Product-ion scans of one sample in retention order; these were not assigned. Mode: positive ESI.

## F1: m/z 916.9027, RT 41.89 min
ProductMz RelativeIntensity
73.9700 17
86.1181 38
103.0550 100
104.0080 28
104.9480 36
148.8130 41
150.9960 18
183.1520 17
222.0440 18
287.1140 16
316.3480 24
336.2990 20
401.7001 17
414.4090 31
514.8810 17
549.5980 22
570.4220 74
571.8320 22
572.5710 21
598.3830 32
600.4191 24
601.4901 37
603.3840 44
605.6830 23
632.8570 20
645.7581 25
648.4950 51
794.9190 23

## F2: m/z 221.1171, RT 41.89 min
ProductMz RelativeIntensity
56.9981 8
73.0311 96
73.9370 58
74.9450 5
87.0751 3
88.0411 8
90.9921 100
91.9491 57
92.9810 3
95.0001 8
96.0150 8
105.9750 5
111.0711 3
133.0781 4
133.9911 4
137.0621 4
137.9230 8
148.0770 4
152.1160 5
162.0261 11
164.9961 6
166.0450 10
176.1100 6
178.0031 3
180.1030 12
194.1411 3
204.0091 3
208.1110 3

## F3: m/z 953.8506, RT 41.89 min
ProductMz RelativeIntensity
81.0260 13
88.0960 7
90.9570 6
93.1250 11
95.1070 11
97.0960 8
104.9140 6
135.0001 8
142.0260 100
202.9870 8
226.0330 10
288.1400 6
293.2960 6
339.1020 14
383.9971 18
409.8841 8
429.1471 8
523.4540 6
570.8370 11
605.6250 9
606.6420 8
630.5170 6
641.5130 7
644.1480 8
652.6280 11
653.9041 6
654.6210 18
655.6041 12

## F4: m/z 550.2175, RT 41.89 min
ProductMz RelativeIntensity
148.9521 3
167.0161 3
220.9771 5
222.0480 4
223.0190 6
224.0730 4
224.9861 4
225.9720 3
227.1040 4
227.9840 3
238.9260 4
239.2500 4
240.1080 7
241.0470 7
241.9950 3
296.9970 4
298.0771 3
301.0331 3
371.2530 4
372.0410 4
383.8960 4
384.7950 100
398.8440 3
426.8061 59
468.7320 16
469.0540 14
497.2680 3
510.9790 13

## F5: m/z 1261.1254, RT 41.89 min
ProductMz RelativeIntensity
136.9661 6
292.9250 6
305.9330 7
322.2670 11
333.8830 13
449.2870 100
449.6910 11
536.6830 5
592.5970 15
647.0480 12
671.9601 15
833.5450 10
834.6901 44
858.7040 5
1246.2971 7

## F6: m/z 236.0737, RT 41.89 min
ProductMz RelativeIntensity
55.9981 8
56.9310 42
57.9690 11
59.0421 6
77.0451 11
82.9751 2
95.0440 43
103.9650 10
105.0110 12
107.0371 3
108.9731 2
121.0780 2
124.1371 3
133.0681 3
135.1600 2
140.9670 52
147.1010 2
158.9610 5
165.9220 3
176.1740 3
178.8990 12
180.1210 38
199.9450 2
219.0820 100
220.1300 3
220.8830 2

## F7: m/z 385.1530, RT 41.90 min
ProductMz RelativeIntensity
72.9570 27
74.0750 14
91.0970 26
99.0650 7
148.9621 29
151.0010 13
166.9670 22
169.0331 19
221.1041 32
222.0931 16
223.0470 51
224.9310 76
226.0640 42
227.0901 100
229.0380 21
239.0270 29
239.8610 7
240.2930 10
241.1260 41
282.9911 9
295.0610 7
297.1100 21
298.1190 12
298.9530 15
300.1570 7
301.0580 41
358.4231 21
358.8570 23

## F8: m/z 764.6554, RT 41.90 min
ProductMz RelativeIntensity
86.1170 4
88.0931 19
94.9760 5
104.0251 4
105.0791 6
142.0930 100
184.0820 80
184.9520 12
186.0611 12
194.9211 7
201.0251 4
203.1120 16
212.2450 4
228.8780 7
326.2350 4
410.4000 4
431.3090 5
465.3550 7
467.6740 4
491.3000 9
493.3541 5
531.2271 4
564.7631 4
607.1660 6
607.5970 5
623.5240 44
640.5780 12
693.8130 4

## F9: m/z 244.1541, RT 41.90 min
ProductMz RelativeIntensity
54.9421 78
56.9580 4
72.9790 29
80.9520 5
83.0510 100
85.0240 4
95.0250 15
105.0030 4
107.0251 6
109.0420 4
112.0430 5
124.0691 5
129.9810 5
131.9371 4
135.0911 6
136.1001 6
144.9781 4
147.0801 7
148.0670 10
149.0491 4
157.9820 5
159.8990 18
162.1330 8
188.1511 8
197.9811 4
216.0250 10
225.9591 7
233.8890 4

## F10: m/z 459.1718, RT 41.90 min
ProductMz RelativeIntensity
72.9961 52
90.9831 46
119.1080 23
123.1541 22
148.9480 81
150.0260 28
158.9521 93
166.8910 69
167.9790 44
216.1930 19
221.0470 55
222.0070 51
224.9670 88
226.0491 88
227.0060 27
239.1550 80
239.9470 40
240.2921 22
281.7780 17
282.2000 12
285.2080 13
294.9931 28
295.9731 17
299.0250 44
299.9410 100
300.3391 26
370.0730 27
383.3550 99

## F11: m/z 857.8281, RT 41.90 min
ProductMz RelativeIntensity
81.0110 59
84.9740 53
92.9670 47
95.0900 95
97.0240 41
109.1120 49
184.2061 81
237.0881 32
265.2760 34
266.1261 52
295.2370 34
340.1160 48
455.3240 35
470.8000 34
485.5140 45
522.6150 40
523.1631 35
530.6710 34
538.7271 37
562.7510 31
576.5030 56
577.6561 100
594.9830 30
602.6520 32
604.5891 80
605.7020 43
727.9430 30
774.4310 32

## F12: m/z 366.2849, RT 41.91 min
ProductMz RelativeIntensity
57.0030 100
59.0190 55
69.0220 27
81.0070 32
82.9370 46
88.0600 64
95.0720 37
97.0380 13
101.0650 81
111.0270 15
114.9401 14
126.1040 11
127.9680 13
149.0360 23
150.8801 14
157.0740 23
180.0851 11
184.1430 23
193.0970 14
251.0281 13
285.2041 12
289.2720 13
302.9901 14
304.8720 14
306.2701 15
331.0890 16
348.3270 20
348.9870 13

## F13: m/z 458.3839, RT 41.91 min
ProductMz RelativeIntensity
83.0140 9
86.0770 9
102.0191 6
109.0770 21
121.1470 7
127.1050 100
133.0160 11
138.8661 6
153.0380 28
165.0890 5
166.9170 11
181.0501 55
185.2251 21
189.1521 5
199.2021 15
203.0190 50
216.2391 5
272.8830 5
308.1880 68
312.9670 6
322.8630 5
339.2840 7
357.0820 8
358.7801 6
385.2290 6
387.2660 11
402.1721 5
440.0540 5

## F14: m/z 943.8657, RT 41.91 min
ProductMz RelativeIntensity
81.0990 8
83.0330 10
90.0390 100
114.9080 9
116.0850 9
130.1490 8
130.9280 11
132.1040 74
132.9040 30
151.1260 9
186.1970 9
264.1840 13
297.3451 11
320.8191 11
366.9840 14
438.0730 8
459.4171 11
470.7460 12
491.3430 11
510.0220 10
510.7470 13
561.1761 9
592.2500 20
628.5690 15
673.8540 8
686.8800 8
715.6780 9
925.6670 10

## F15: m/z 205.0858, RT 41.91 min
ProductMz RelativeIntensity
42.9420 20
54.9751 20
56.9390 57
67.0640 15
69.0170 9
80.9720 11
87.9581 20
93.0101 12
94.9270 13
99.0620 21
105.0570 20
109.1341 14
115.0011 35
119.0160 22
122.0150 28
122.8850 9
124.0320 17
135.0130 21
146.0190 29
149.1000 38
149.9960 100
159.8720 31
160.1980 11
164.0611 25
164.9941 31
178.0380 54
188.1470 30
191.0560 14

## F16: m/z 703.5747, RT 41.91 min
ProductMz RelativeIntensity
86.0430 2
161.1051 2
184.0650 100
185.0641 14
185.9830 5
383.3690 4
384.3271 6

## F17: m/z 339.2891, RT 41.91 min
ProductMz RelativeIntensity
54.9840 38
57.0191 94
57.9230 25
66.9041 22
69.0431 75
71.0750 34
81.0221 41
83.0870 100
84.0940 16
85.0690 35
95.0640 45
97.0711 89
98.0540 26
100.0900 17
109.0440 21
111.1380 47
112.1260 16
114.0850 24
114.9910 18
121.0040 36
125.1620 22
135.0170 30
149.0970 17
163.0861 16
278.9710 16
283.1780 74
304.2870 58
322.3080 37

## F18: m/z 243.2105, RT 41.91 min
ProductMz RelativeIntensity
54.9580 29
56.9720 35
67.0651 20
69.0850 15
79.0250 16
81.0021 51
83.0021 13
92.9750 24
95.0570 64
102.0810 16
105.0791 35
107.1380 33
109.0750 42
113.0771 12
119.0821 23
133.0670 57
135.0560 72
145.0290 18
147.1210 100
148.9231 22
159.0851 30
161.1500 81
173.1440 37
187.1730 54
197.0850 12
201.1970 23
215.0150 12
225.2620 14

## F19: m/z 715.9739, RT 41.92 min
ProductMz RelativeIntensity
356.8510 44
384.8380 100
396.7440 8
398.8571 8
399.8160 28
400.8110 14
425.7520 18
426.8510 85
441.8300 36
468.8321 87
472.5110 6
472.9580 6
483.7250 19
484.0340 17
510.9081 89
514.4330 7
514.8630 32
515.7520 11
521.9061 11
536.8781 10
537.8640 6
542.9510 31
549.8860 7
563.8370 14
564.9280 13
578.9451 62
592.0050 32
606.0361 43

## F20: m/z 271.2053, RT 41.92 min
ProductMz RelativeIntensity
56.9100 41
69.0230 15
71.0310 21
83.0620 21
88.0640 16
95.1130 32
97.0380 25
99.1010 16
109.1360 38
119.0990 17
121.0950 32
123.1001 26
130.1300 15
133.1541 17
142.0460 30
147.0450 32
149.0201 21
154.9020 16
161.0601 26
169.0720 14
187.1170 13
189.1820 19
197.2280 17
201.1100 35
211.1950 16
215.0160 15
228.9980 100
243.2371 15

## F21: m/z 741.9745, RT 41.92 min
ProductMz RelativeIntensity
85.9081 12
183.9771 82
346.1241 11
383.8430 23
398.8230 10
410.9601 18
411.6660 55
412.1300 10
426.8030 31
427.8430 15
440.7380 15
452.7460 10
453.3160 18
453.7780 52
468.8660 29
495.7540 46
496.0890 24
509.8400 17
510.7470 67
525.0060 14
537.6301 14
538.0360 100
570.5350 18
577.8970 17
590.8870 10
619.3521 13
619.9061 61
658.7401 10

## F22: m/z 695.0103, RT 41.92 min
ProductMz RelativeIntensity
73.0830 6
74.0731 13
91.1280 8
121.0120 7
148.9980 32
167.0510 36
221.0380 89
225.0381 68
226.9850 18
239.0551 100
280.9610 9
281.2740 8
295.1050 72
299.0331 74
313.0851 17
355.0731 6
358.7951 5
369.1110 48
387.8010 4
444.6831 7
471.8221 7
490.0340 7
513.6620 13
514.1461 5
528.9370 11
531.9641 7
555.9600 33
633.9370 8

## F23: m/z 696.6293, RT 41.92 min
ProductMz RelativeIntensity
74.0040 100
95.0970 2
133.0440 3
134.9450 3
327.3210 17
328.0830 4
328.8920 2
369.3391 2
400.9030 4
401.7641 6
427.8430 3
428.9281 2
441.2551 3
443.8580 2
470.7631 6
471.0750 4
485.6851 3
486.4021 5
512.1511 2
512.8160 9
513.3650 3
527.8231 8
528.1520 4
555.0170 8
555.5060 5
587.1270 2
636.8741 2
661.7240 3

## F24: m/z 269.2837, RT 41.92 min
ProductMz RelativeIntensity
54.9120 31
56.9421 8
69.0400 6
81.0301 5
83.0760 5
95.0991 3
99.0301 100
125.0880 2
185.1800 2
213.1350 3
226.9840 2

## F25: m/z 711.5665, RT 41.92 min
ProductMz RelativeIntensity
71.0170 3
81.0251 3
82.9020 4
83.9630 4
85.8861 3
87.0920 2
88.0880 26
104.0871 2
173.9591 2
272.2990 6
343.2591 3
380.9210 6
396.1760 2
456.3320 2
465.4650 4
470.7920 3
480.0921 3
506.9220 3
570.5731 100
571.0840 4
639.7550 2

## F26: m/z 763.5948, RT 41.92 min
ProductMz RelativeIntensity
86.0451 6
184.0890 100
185.0130 37
186.0110 24
186.9881 2
286.3110 5
286.6980 2
609.3740 3
745.6120 2

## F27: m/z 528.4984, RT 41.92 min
ProductMz RelativeIntensity
85.0480 3
104.0751 67
184.0591 100
201.9251 3
258.2971 2
511.3500 13

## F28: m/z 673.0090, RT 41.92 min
ProductMz RelativeIntensity
352.8441 46
358.0750 8
381.0700 20
394.9810 21
396.8871 20
397.2930 9
421.8221 12
422.3480 21
422.8070 96
438.1031 12
456.0220 9
464.8940 100
469.7970 10
480.8290 8
503.0121 13
506.8920 54
507.2280 12
520.6790 11
521.8210 56
522.1680 31
534.7170 9
541.0151 9
549.0330 97
571.0640 12
579.3361 9
580.9400 31
637.2640 13
668.2010 11

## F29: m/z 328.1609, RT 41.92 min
ProductMz RelativeIntensity
56.9710 11
69.0750 3
70.9241 3
73.0920 8
82.9300 3
88.0500 4
91.0720 6
99.0360 17
108.9451 2
110.9240 3
153.0331 7
153.9570 5
174.9801 3
185.0881 3
198.9551 2
201.9631 3
221.0670 69
221.8910 3
224.9820 29
227.0861 4
229.1231 4
230.1070 3
234.1600 3
239.0600 100
242.8140 4
275.2271 3
310.1270 3
310.7201 3

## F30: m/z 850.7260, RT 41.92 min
ProductMz RelativeIntensity
80.9881 17
82.0740 6
83.0560 8
95.1320 13
96.0591 9
97.1250 7
109.1371 10
110.1250 7
184.0920 44
239.1460 6
313.1571 9
549.5031 12
550.4410 20
551.5181 63
552.5521 100
553.5040 61
576.4161 12
577.5341 33
578.5540 72
579.2510 8
579.5870 56
579.9811 9
580.6570 45
581.5610 40
605.4431 13
606.4421 14
606.9140 7
607.5950 14

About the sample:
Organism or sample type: Homo sapiens
MS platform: Orbitrap Eclipse
Preparation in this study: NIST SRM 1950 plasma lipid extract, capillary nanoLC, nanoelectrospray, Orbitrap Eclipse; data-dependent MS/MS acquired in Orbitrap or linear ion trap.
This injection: material: plasma (NIST SRM 1950 reference material); method: MS/MS in quadrupole linear ion trap
Dataset: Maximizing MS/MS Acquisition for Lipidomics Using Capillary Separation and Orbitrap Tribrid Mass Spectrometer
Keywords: lipidomics, nanoLC, tribrid instrument
